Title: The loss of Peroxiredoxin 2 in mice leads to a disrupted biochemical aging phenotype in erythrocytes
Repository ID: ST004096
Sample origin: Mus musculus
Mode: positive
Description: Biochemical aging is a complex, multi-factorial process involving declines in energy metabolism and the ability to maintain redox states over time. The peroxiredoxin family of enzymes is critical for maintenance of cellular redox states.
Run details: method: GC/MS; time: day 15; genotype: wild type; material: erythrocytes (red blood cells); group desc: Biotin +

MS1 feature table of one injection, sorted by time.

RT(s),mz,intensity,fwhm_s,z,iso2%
1044,278.2,6.0e4,3,-,-
1045,284.1,7.0e4,2,-,-
1045,130.8,6.6e4,3,-,-
1045,268.1,6.0e4,4,-,-
1045,312.4,8.7e4,2,-,-
1045,328.0,8.4e4,1,-,-
1045,148.8,8.3e4,2,-,-
1045,129.1,6.7e4,3,-,-
1045,222.2,6.0e4,2,-,-
1045,415.0,9.8e4,2,-,-
1045,103.1,6.9e4,3,-,-
1046,105.2,6.6e4,1,-,-
1046,250.0,6.5e4,1,-,-
1046,429.5,1.1e5,4,-,-
1046,72.0,1.0e5,3,-,-
1047,134.0,1.0e5,2,-,-
1047,279.2,7.6e4,3,-,-
1047,219.2,9.2e4,2,1,-
1047,279.9,1.0e5,3,-,-
1047,145.2,6.5e4,4,-,-
1047,210.2,6.1e4,2,-,-
1048,401.0,5.9e4,3,-,-
1048,131.1,8.5e4,3,-,-
1048,489.1,6.8e4,2,-,-
1048,117.2,6.3e4,1,-,-
1048,313.2,6.1e4,1,-,-
1048,343.1,1.4e5,3,-,-
1048,266.4,1.0e5,3,-,-
1048,148.1,1.9e5,1,-,-
1048,75.2,1.1e5,2,-,-
1048,96.9,6.9e4,2,-,-
1049,55.1,6.3e4,6,-,-
1049,324.8,1.5e5,2,-,-
1049,78.0,8.7e4,1,-,-
1050,194.1,7.8e4,1,-,-
1050,343.5,6.3e4,1,-,-
1051,268.1,6.1e4,4,-,-
1051,253.1,8.2e4,3,-,-
1051,266.3,1.1e5,2,-,-
1051,59.1,8.3e4,6,-,-
1052,149.1,8.4e4,3,-,-
1052,204.8,8.3e4,4,-,-
1052,343.4,6.6e4,2,-,-
1052,205.2,1.4e5,9,-,-
1052,96.4,8.6e4,2,-,-
1053,280.4,1.5e5,3,-,-
1053,146.5,1.5e5,3,-,-
1053,488.9,6.3e4,1,1,-
1053,179.0,6.0e4,7,-,-
1053,133.6,9.0e4,3,-,-
1053,431.1,8.5e4,2,-,-
1053,339.5,7.2e4,2,-,-
1053,81.1,6.1e4,1,-,-
1054,340.3,1.6e5,1,-,-
1054,269.0,7.6e4,1,-,-
1054,204.3,7.5e4,3,-,-
1054,71.1,7.1e4,1,-,-
1054,265.8,7.0e4,2,-,-
1054,269.2,6.1e4,8,-,-
1054,251.0,9.4e4,4,-,-
1055,354.7,1.0e5,2,-,-
1055,253.2,7.0e4,2,-,-
1055,325.1,1.7e5,6,-,-
1055,145.9,1.1e5,3,-,-
1055,190.5,1.2e5,1,-,-
1055,57.3,7.7e4,1,-,-
1055,295.2,7.5e4,1,1,-
1055,278.8,5.9e4,3,-,-
1056,280.1,1.2e5,1,-,-
1056,103.2,7.2e4,3,-,-
1056,58.8,6.1e4,2,-,-
1056,197.0,6.4e4,2,-,-
1056,55.1,7.1e4,4,-,-
1056,195.2,7.1e4,2,-,-
1057,197.3,8.0e4,3,-,-
1057,326.9,1.8e5,2,-,-
1057,355.1,1.6e5,7,-,-
1057,146.6,1.5e5,1,-,-
1057,356.1,1.1e5,5,-,-
1057,149.2,8.9e4,3,-,-
1057,266.1,8.8e4,3,-,-
1057,210.2,8.1e4,1,-,-
1058,218.9,9.0e4,2,-,-
1058,431.3,7.7e4,2,-,-
1059,340.2,1.1e5,3,-,-
1059,429.6,6.7e4,1,-,-
1059,429.1,1.6e5,8,-,-
1059,430.2,9.5e4,2,-,-
1059,399.0,7.4e4,4,-,-
1059,251.0,6.3e4,3,-,-
1059,192.1,1.5e5,9,-,-
1059,72.1,1.1e5,3,-,-
1059,135.3,8.9e4,6,-,-
1059,266.4,7.6e4,1,-,-
1059,249.2,6.4e4,2,-,-
1059,189.3,6.2e4,1,-,-
1060,133.9,7.1e4,2,-,-
1060,91.1,6.5e4,1,-,-
1060,357.1,6.6e4,1,-,-
1061,280.4,2.0e5,4,-,-
1061,415.4,7.9e4,1,-,-
1061,279.2,6.3e4,1,-,-
1061,190.3,9.7e4,5,-,-
1061,197.2,8.3e4,2,-,-
1061,339.9,7.2e4,2,-,-
1061,428.7,6.8e4,2,-,-
1062,284.1,7.4e4,7,-,-
1062,266.0,7.3e4,7,-,-
1062,146.3,9.8e4,2,-,-
1062,220.9,9.7e4,2,-,-
1062,222.0,7.6e4,3,-,-
1062,77.1,6.1e4,6,-,-
1062,327.1,1.7e5,4,1,23
1062,133.4,1.3e5,1,-,-
1062,132.3,1.0e5,2,-,-
1062,249.0,8.4e4,6,-,-
1062,400.9,6.9e4,2,-,-
1062,59.2,6.6e4,5,-,-
1062,176.6,6.0e4,1,-,-
1063,266.3,7.7e4,2,-,-
1063,340.5,1.8e5,1,-,-
1063,135.1,1.2e5,3,-,-
1063,96.1,2.7e5,8,-,-
1064,133.0,2.0e5,7,-,-
1064,119.3,7.2e4,3,-,-
1064,283.2,2.0e5,2,-,-
1064,96.9,8.1e4,1,-,-
1064,401.1,7.5e4,4,-,-
1064,177.0,1.4e5,1,-,-
1064,355.8,6.9e4,1,-,-
1064,344.1,6.5e4,2,-,-
1064,145.2,6.4e4,3,-,-
1065,431.1,7.8e4,1,-,-
1065,146.3,9.3e4,4,-,-
1065,239.0,6.6e4,2,1,-
1065,326.2,9.1e4,4,-,-
1066,125.1,8.4e4,1,-,-
1066,253.1,9.7e4,4,-,-
1066,131.2,7.1e4,2,-,-
1066,133.2,1.7e5,2,-,-
1066,179.1,7.8e4,2,-,-
1066,295.1,6.1e4,2,-,-
1067,219.3,8.7e4,1,-,-
1067,280.3,1.4e5,2,-,-
1067,163.0,8.0e4,3,-,-
1067,117.1,7.7e4,3,-,-
1067,265.1,1.6e5,5,-,-
1067,268.2,9.4e4,4,-,-
1068,415.2,1.2e5,2,-,-
1068,429.5,6.0e4,2,-,-
1068,279.5,8.6e4,2,-,-
1068,103.2,6.1e4,3,-,-
1068,210.1,8.9e4,3,-,-
1069,266.2,9.0e4,3,-,-
1069,326.0,9.6e4,5,-,-
1069,431.1,7.8e4,1,1,-
1069,327.8,6.6e4,3,-,-
1069,95.6,1.7e5,2,-,-
1069,190.3,1.5e5,2,-,-
1070,339.2,6.5e4,1,-,-
1070,119.1,1.0e5,5,-,-
1070,205.7,2.0e5,2,-,-
1070,77.2,6.5e4,6,-,-
1070,356.2,8.0e4,2,-,-
1071,194.1,6.3e4,3,-,-
1071,357.2,5.9e4,3,-,-
1071,340.5,1.6e5,6,-,-
1071,57.1,7.5e4,1,-,-
1071,69.2,7.3e4,3,-,-
1071,328.2,6.1e4,5,-,-
1072,325.1,1.9e5,3,-,-
1072,354.9,1.1e5,2,-,-
1072,103.3,8.8e4,1,-,-
1072,222.2,7.4e4,2,-,-
1072,117.1,6.5e4,2,-,-
1072,284.2,6.0e4,4,-,-
1072,146.1,1.5e5,4,-,-
1072,197.0,9.4e4,4,-,-
1073,72.2,1.6e5,4,-,-
1073,280.0,1.2e5,6,-,-
1073,194.3,8.7e4,2,-,-
1073,162.9,8.0e4,2,-,-
1073,267.1,2.1e5,7,-,-
1073,249.1,1.1e5,2,-,-
1073,428.7,6.6e4,2,-,-
1074,203.2,5.9e4,5,-,-
1074,205.3,1.5e5,4,-,-
1074,266.0,6.1e4,5,-,-
1075,399.3,7.6e4,1,-,-
1075,204.3,1.3e5,6,-,-
1075,118.8,7.7e4,5,-,-
1075,280.4,7.0e4,1,-,-
1075,326.5,7.6e4,2,-,-
1075,97.0,7.5e4,2,-,-
1075,95.4,6.8e4,3,-,-
1076,193.7,7.2e4,1,-,-
1076,205.1,1.5e5,5,-,-
1076,148.2,8.0e4,2,-,-
1076,190.7,1.4e5,2,-,-
1076,283.2,1.3e5,3,-,-
1076,265.2,8.5e4,2,-,-
1076,117.2,6.3e4,3,-,-
1076,367.4,6.0e4,2,-,-
1077,416.0,6.0e4,2,-,-
1077,115.0,7.6e4,1,-,-
1077,91.2,6.1e4,1,-,-
1077,85.0,6.9e4,1,-,-
1078,340.7,2.5e5,2,-,-
1078,116.9,7.1e4,3,-,-
1078,204.1,6.9e4,4,-,-
1078,145.3,6.2e4,2,-,-
1078,430.2,1.1e5,2,-,-
1078,77.0,6.8e4,2,-,-
1078,194.1,8.6e4,3,-,-
1078,222.0,7.4e4,3,-,-
1078,165.2,6.2e4,1,-,-
1079,197.2,7.9e4,2,-,-
1079,146.6,2.2e5,2,-,-
1079,118.9,7.7e4,1,-,-
1080,431.4,6.4e4,2,-,-
